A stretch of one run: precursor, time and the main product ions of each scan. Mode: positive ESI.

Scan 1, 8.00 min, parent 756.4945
* 756.4994 (1000)
* 87.0493 (130)
* 733.4983 (46)
* 203.1334 (44)
* 733.9976 (40)

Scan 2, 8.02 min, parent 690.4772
* 690.4766 (1000)
* 687.4728 (79)
* 157.1276 (51)
* 686.8193 (20)
* 687.1385 (15)
* 99.0872 (15)
* 190.9084 (13)
* 117.0966 (13)
* 158.1298 (13)
* 291.2201 (12)
* 688.4669 (12)
* 688.1429 (10)

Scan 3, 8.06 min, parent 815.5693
* 815.5679 (1000)
* 117.0955 (60)
* 233.1808 (40)
* 175.1350 (24)
* 186.1255 (15)
* 99.0865 (14)
* 813.5483 (12)
* 291.2153 (11)
* 173.1250 (10)

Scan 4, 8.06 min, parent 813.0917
* 117.0974 (1000)
* 175.1375 (745)
* 233.1794 (646)
* 186.1296 (399)
* 157.1085 (266)
* 313.2040 (216)

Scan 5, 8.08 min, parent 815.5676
* 815.5687 (1000)
* 117.0964 (40)
* 175.1379 (40)
* 233.1833 (34)
* 291.2218 (18)
* 186.1283 (13)
* 157.1103 (13)
* 215.1496 (12)
* 313.2011 (10)

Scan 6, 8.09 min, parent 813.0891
* 117.0960 (1000)
* 175.1359 (746)
* 186.1294 (535)
* 233.1787 (338)
* 157.1052 (322)
* 215.1511 (261)
* 737.5052 (254)
* 291.2228 (224)
* 118.1021 (186)
* 115.0814 (179)

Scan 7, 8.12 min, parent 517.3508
* 363.1763 (1000)
* 515.3604 (683)
* 307.1132 (650)
* 419.2397 (235)
* 251.0513 (226)
* 364.1790 (196)
* 308.1149 (80)
* 469.3154 (78)
* 420.2469 (75)
* 365.1858 (64)
* 475.3029 (55)

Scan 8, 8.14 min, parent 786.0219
* 786.0259 (1000)
* 87.0501 (288)
* 203.1320 (41)

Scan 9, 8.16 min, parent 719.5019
* 719.4992 (1000)
* 607.3919 (189)
* 551.3387 (171)
* 495.2679 (166)
* 663.4583 (151)
* 157.1265 (87)
* 664.4610 (61)
* 608.4006 (56)
* 99.0866 (43)
* 439.2072 (32)

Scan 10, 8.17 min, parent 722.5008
* 719.4988 (1000)
* 685.4418 (905)
* 719.9995 (868)
* 720.5001 (456)
* 607.3966 (324)
* 551.3310 (235)
* 663.4562 (178)
* 495.2704 (155)
* 608.3970 (142)
* 686.4439 (136)
* 552.3392 (82)
* 496.2719 (67)
* 664.4628 (66)
* 719.9164 (44)
* 719.3860 (41)

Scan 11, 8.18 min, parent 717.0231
* 157.1283 (1000)
* 551.3350 (312)
* 81.0388 (246)
* 371.2386 (240)
* 117.0992 (231)

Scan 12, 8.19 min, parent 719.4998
* 719.4993 (1000)
* 607.3973 (125)
* 495.2711 (83)
* 551.3328 (81)
* 663.4601 (74)
* 157.1252 (47)
* 608.3997 (40)
* 664.4627 (38)
* 117.0976 (17)
* 439.2051 (16)
* 429.2841 (16)
* 469.3176 (15)

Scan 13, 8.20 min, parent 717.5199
* 157.1269 (1000)
* 495.2703 (312)
* 663.4749 (214)
* 607.4005 (210)
* 99.0858 (185)
* 429.2917 (172)

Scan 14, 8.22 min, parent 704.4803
* 704.4737 (1000)
* 355.0742 (406)
* 551.3290 (226)
* 495.2687 (223)
* 663.4600 (187)
* 607.3913 (163)
* 359.0315 (158)
* 285.0151 (148)
* 356.0729 (139)
* 223.0680 (133)
* 299.0659 (123)
* 157.1251 (118)
* 357.0794 (69)
* 233.1809 (68)
* 373.1014 (68)
* 224.0706 (64)
* 300.0681 (61)
* 371.1057 (61)

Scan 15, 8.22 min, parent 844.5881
* 844.5916 (1000)
* 175.1370 (91)
* 117.0974 (55)

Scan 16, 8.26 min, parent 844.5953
* 844.5897 (1000)
* 117.0971 (72)
* 186.1275 (56)
* 215.1474 (51)
* 175.1391 (46)
* 233.1811 (41)
* 842.1146 (37)

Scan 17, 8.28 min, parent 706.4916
* 706.4936 (1000)
* 704.4770 (207)
* 551.3321 (132)
* 704.9783 (119)
* 355.0749 (106)
* 117.0965 (87)
* 663.4623 (81)
* 607.3969 (72)
* 223.0659 (61)
* 356.0745 (60)
* 186.1291 (55)
* 299.0643 (55)
* 157.1072 (49)
* 608.3947 (48)
* 233.1808 (43)
* 175.1356 (39)
* 357.0673 (39)
* 285.0146 (38)

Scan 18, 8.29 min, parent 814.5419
* 814.5414 (1000)
* 87.0502 (228)

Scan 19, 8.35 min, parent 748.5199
* 748.5198 (1000)
* 157.1255 (67)
* 99.0854 (31)

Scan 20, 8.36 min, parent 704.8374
* 355.0741 (1000)
* 356.0724 (646)
* 299.0657 (562)
* 285.0143 (515)
* 223.0664 (415)
* 357.0719 (406)
* 371.1063 (345)
* 175.1372 (319)
* 359.0349 (307)
* 225.0499 (266)
* 117.0974 (246)
* 300.0670 (246)
* 690.4824 (231)

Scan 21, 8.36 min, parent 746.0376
* 157.1268 (1000)
* 371.2476 (503)
* 215.1672 (481)
* 190.9057 (459)

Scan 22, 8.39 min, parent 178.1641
* 149.1246 (1000)
* 178.1646 (570)
* 150.1297 (137)
* 148.1180 (134)
* 134.1015 (57)
* 136.1163 (41)
* 162.1321 (40)

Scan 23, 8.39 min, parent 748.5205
* 748.5222 (1000)

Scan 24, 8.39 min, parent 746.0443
* 157.1265 (1000)
* 177.1255 (512)
* 158.1281 (268)
* 429.2859 (247)

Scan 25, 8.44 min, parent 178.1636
* 149.1245 (1000)
* 178.1637 (637)
* 148.1161 (154)
* 150.1302 (109)
* 135.1111 (53)

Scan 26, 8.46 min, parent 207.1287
* 148.0924 (1000)
* 165.1189 (485)
* 124.0929 (402)
* 83.0655 (374)
* 149.0951 (150)
* 150.0719 (106)
* 125.0932 (53)

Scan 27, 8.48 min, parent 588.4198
* 558.0195 (1000)

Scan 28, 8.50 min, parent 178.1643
* 149.1249 (1000)
* 178.1640 (562)
* 148.1181 (166)
* 134.1027 (118)
* 150.1284 (105)
* 94.9066 (59)
* 135.1045 (47)

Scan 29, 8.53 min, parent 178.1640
* 149.1249 (1000)
* 178.1642 (570)
* 148.1162 (207)
* 150.1291 (126)
* 94.9061 (41)

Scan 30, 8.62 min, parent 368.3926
* 368.3929 (1000)
* 312.3315 (173)
* 130.1647 (168)
* 313.3314 (52)
* 183.1942 (48)
* 256.2677 (37)
* 131.1670 (32)

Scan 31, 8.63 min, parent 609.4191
* 609.7530 (1000)
* 609.4167 (710)
* 608.7515 (189)
* 609.0871 (134)
* 609.3489 (109)

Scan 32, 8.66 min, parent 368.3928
* 368.3931 (1000)
* 130.1636 (122)
* 312.3310 (116)
* 256.2694 (55)
* 313.3393 (39)

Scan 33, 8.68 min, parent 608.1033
* 117.0959 (1000)
* 233.1818 (699)
* 605.4325 (544)
* 186.1311 (504)
* 157.1296 (338)

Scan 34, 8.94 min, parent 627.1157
* 624.0342 (1000)
* 117.0974 (378)
* 355.0739 (367)
* 625.0400 (357)
* 186.1298 (288)
* 233.1779 (260)
* 542.0098 (260)
* 175.1394 (229)
* 389.2523 (225)
* 371.2423 (204)
* 223.0687 (186)
* 313.2029 (179)
* 225.0439 (158)
* 285.0141 (146)

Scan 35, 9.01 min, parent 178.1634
* 149.1245 (1000)
* 178.1639 (712)
* 148.1180 (176)
* 150.1279 (139)
* 135.1074 (55)
* 134.1042 (38)

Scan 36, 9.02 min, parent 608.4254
* 608.4225 (1000)
* 605.4213 (111)
* 216.9288 (42)
* 606.4197 (36)

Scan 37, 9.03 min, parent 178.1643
* 149.1251 (1000)
* 178.1634 (642)
* 148.1173 (150)
* 150.1286 (146)
* 134.1007 (82)
* 135.1108 (60)
* 136.1185 (50)
* 106.0720 (32)

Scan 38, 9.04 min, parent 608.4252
* 608.4236 (1000)
* 605.4269 (67)
* 606.4180 (37)

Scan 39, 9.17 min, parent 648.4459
* 648.4451 (1000)
* 646.4294 (77)
* 608.4257 (44)
* 233.1844 (40)
* 563.3870 (37)
* 117.0950 (36)
* 371.2464 (36)
* 175.1366 (32)

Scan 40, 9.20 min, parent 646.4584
* 175.1372 (1000)
* 117.0961 (645)
* 233.1786 (602)

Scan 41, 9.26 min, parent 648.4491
* 648.4462 (1000)
* 175.1371 (28)
* 646.4313 (25)
* 117.0941 (21)
* 233.1751 (19)
* 389.2520 (18)
* 371.2416 (18)
* 646.9223 (14)
* 447.2998 (14)
* 487.3250 (14)
* 313.1994 (14)
* 409.2713 (13)
* 351.2309 (12)
* 429.2816 (11)
* 215.1557 (10)
* 496.3309 (10)

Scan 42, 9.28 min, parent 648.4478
* 648.4465 (1000)
* 117.0954 (45)
* 646.4369 (32)
* 175.1376 (31)
* 646.9286 (21)
* 313.1991 (16)
* 99.0863 (15)
* 621.4244 (14)
* 186.1251 (14)
* 59.0583 (12)
* 81.0378 (12)
* 157.1097 (11)
* 255.1636 (11)
* 554.3752 (11)
* 291.2240 (11)

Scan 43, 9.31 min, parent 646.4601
* 117.0969 (1000)
* 175.1359 (508)
* 186.1267 (410)
* 447.2896 (359)
* 313.2033 (294)
* 291.2242 (252)
* 99.0858 (243)
* 563.3841 (232)
* 351.2258 (227)
* 233.1804 (220)
* 545.3685 (203)
* 632.4370 (194)
* 389.2532 (192)
* 429.2755 (183)
* 505.3530 (183)
* 157.1087 (174)
* 390.2596 (172)
* 487.3224 (169)

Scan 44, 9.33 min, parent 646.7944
* 117.0964 (1000)
* 175.1378 (795)
* 233.1773 (476)
* 389.2625 (335)
* 313.1985 (316)
* 255.1568 (306)
* 186.1274 (277)
* 291.2243 (254)
* 371.2411 (254)
* 612.4191 (251)
* 505.3343 (248)

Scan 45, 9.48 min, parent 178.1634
* 149.1245 (1000)
* 178.1636 (604)
* 148.1157 (167)
* 150.1287 (99)
* 134.1006 (48)
* 135.1059 (40)
* 162.1306 (34)

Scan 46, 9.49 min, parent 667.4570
* 667.4565 (1000)
* 117.0964 (41)
* 226.9518 (38)
* 216.9257 (36)
* 233.1772 (34)
* 389.2618 (32)

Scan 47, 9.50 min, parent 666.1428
* 226.9545 (1000)
* 371.2459 (536)
* 158.9677 (532)
* 87.0499 (414)
* 175.1357 (375)
* 233.1812 (371)
* 621.4210 (367)
* 117.0972 (342)
* 627.0228 (342)
* 663.4594 (325)

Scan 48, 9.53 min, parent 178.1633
* 149.1246 (1000)
* 178.1630 (580)
* 150.1279 (166)
* 148.1155 (129)
* 135.1096 (75)
* 134.1028 (60)

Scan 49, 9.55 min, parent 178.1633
* 149.1242 (1000)
* 178.1630 (510)
* 148.1167 (188)
* 150.1271 (144)
* 135.1087 (95)
* 134.1005 (73)

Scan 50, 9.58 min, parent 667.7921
* 667.7926 (1000)
* 226.9557 (81)
* 117.0947 (42)
* 158.9675 (33)
* 186.1302 (24)
* 233.1741 (22)
* 175.1381 (22)
* 380.2519 (18)
* 389.2512 (16)
* 409.2760 (16)
* 313.1990 (15)
* 487.3317 (15)
* 447.2941 (14)
* 621.4363 (13)
* 665.4316 (13)
* 429.2804 (13)

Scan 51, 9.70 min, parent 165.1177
* 124.0911 (1000)
* 107.0655 (556)
* 148.0921 (217)
* 83.0660 (136)
* 123.0961 (97)
* 66.0407 (75)
* 165.1164 (72)
* 125.0894 (70)
* 148.0623 (48)

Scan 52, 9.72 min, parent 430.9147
* 158.9682 (1000)
* 90.9822 (659)
* 226.9546 (538)
* 184.8953 (80)
* 311.3003 (52)
* 429.2814 (51)
* 429.3181 (41)

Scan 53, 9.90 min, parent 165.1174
* 84.9648 (1000)
* 102.9751 (283)
* 124.0906 (162)
* 107.0644 (83)
* 154.9464 (54)
* 105.0489 (53)
* 103.0585 (52)
* 120.9841 (52)
* 126.9687 (50)

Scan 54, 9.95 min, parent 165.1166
* 84.9650 (1000)
* 102.9749 (249)
* 124.0926 (104)
* 120.9852 (77)
* 120.0847 (70)
* 103.0585 (52)
* 107.0622 (48)
* 154.9450 (38)

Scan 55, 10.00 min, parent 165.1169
* 84.9650 (1000)
* 124.0911 (180)
* 102.9755 (130)
* 120.0864 (91)
* 120.9844 (76)
* 72.9423 (55)
* 103.0590 (53)

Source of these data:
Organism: Staphylococcus aureus
Instrument: maXis
Preparation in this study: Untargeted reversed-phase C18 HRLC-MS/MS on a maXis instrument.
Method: RP-C18 untargeted HRLC-MS/MS, maXis
Medium: CA-MHB
Project: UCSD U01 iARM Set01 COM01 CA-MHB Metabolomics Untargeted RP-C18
